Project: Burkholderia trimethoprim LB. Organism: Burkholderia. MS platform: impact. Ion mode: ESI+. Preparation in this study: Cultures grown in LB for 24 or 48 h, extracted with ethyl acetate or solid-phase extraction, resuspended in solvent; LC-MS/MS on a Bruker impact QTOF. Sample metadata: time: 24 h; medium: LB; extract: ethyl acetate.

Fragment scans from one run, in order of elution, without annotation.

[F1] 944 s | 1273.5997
- 581.2424,0.141
- 582.2458,0.042
- 637.3053,1.000
- 638.3089,0.339
- 639.3118,0.064
- 1273.6035,0.375

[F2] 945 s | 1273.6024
- 581.2430,0.144
- 582.2465,0.041
- 637.3058,1.000
- 638.3091,0.338
- 639.3130,0.062
- 1273.6019,0.396

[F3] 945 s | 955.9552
- 581.2426,0.305
- 582.2469,0.094
- 637.3055,1.000
- 638.3084,0.343
- 639.3138,0.072

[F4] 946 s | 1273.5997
- 581.2429,0.415
- 582.2463,0.119
- 637.3049,1.000
- 638.3082,0.299
- 639.3106,0.062
- 1273.5988,0.578

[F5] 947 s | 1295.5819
- 637.3065,0.063
- 659.2870,1.000
- 660.2903,0.312
- 661.2906,0.047
- 977.4344,0.191
- 977.9357,0.209
- 978.4402,0.075
- 978.9385,0.046
- 1293.5930,0.062
- 1295.5863,0.564

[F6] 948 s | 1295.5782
- 637.3068,0.041
- 659.2877,1.000
- 660.2917,0.321
- 661.2921,0.079
- 977.4385,0.223
- 977.9385,0.260
- 978.4412,0.142
- 978.9428,0.058
- 1295.5868,0.525

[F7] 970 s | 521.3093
- 521.3082,1.000

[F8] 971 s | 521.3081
- 465.2445,0.043
- 521.3081,1.000

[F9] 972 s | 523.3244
- 467.2604,0.021
- 521.3083,0.145
- 523.3237,1.000

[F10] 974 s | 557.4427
- 85.1009,0.065
- 95.0853,0.042
- 109.1009,0.045
- 112.0279,0.302
- 131.0017,0.122
- 197.1290,0.055
- 223.0488,0.215
- 245.1584,0.764
- 254.1643,0.129
- 323.2262,0.252
- 324.2290,0.062
- 341.2368,0.144
- 378.2893,1.000
- 378.7911,0.441
- 379.2914,0.112
- 415.2731,0.215
- 557.4413,0.736

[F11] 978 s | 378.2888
- 112.0283,0.173
- 131.0017,0.395
- 149.0108,0.086
- 223.0498,0.108
- 323.2266,0.369
- 341.2364,0.242
- 341.3063,0.084
- 359.2465,0.111
- 378.2886,1.000

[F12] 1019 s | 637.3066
- 83.0490,0.040
- 147.1158,0.098
- 239.0452,0.043
- 449.1496,0.392
- 450.1500,0.053
- 581.2405,0.075
- 637.3048,1.000
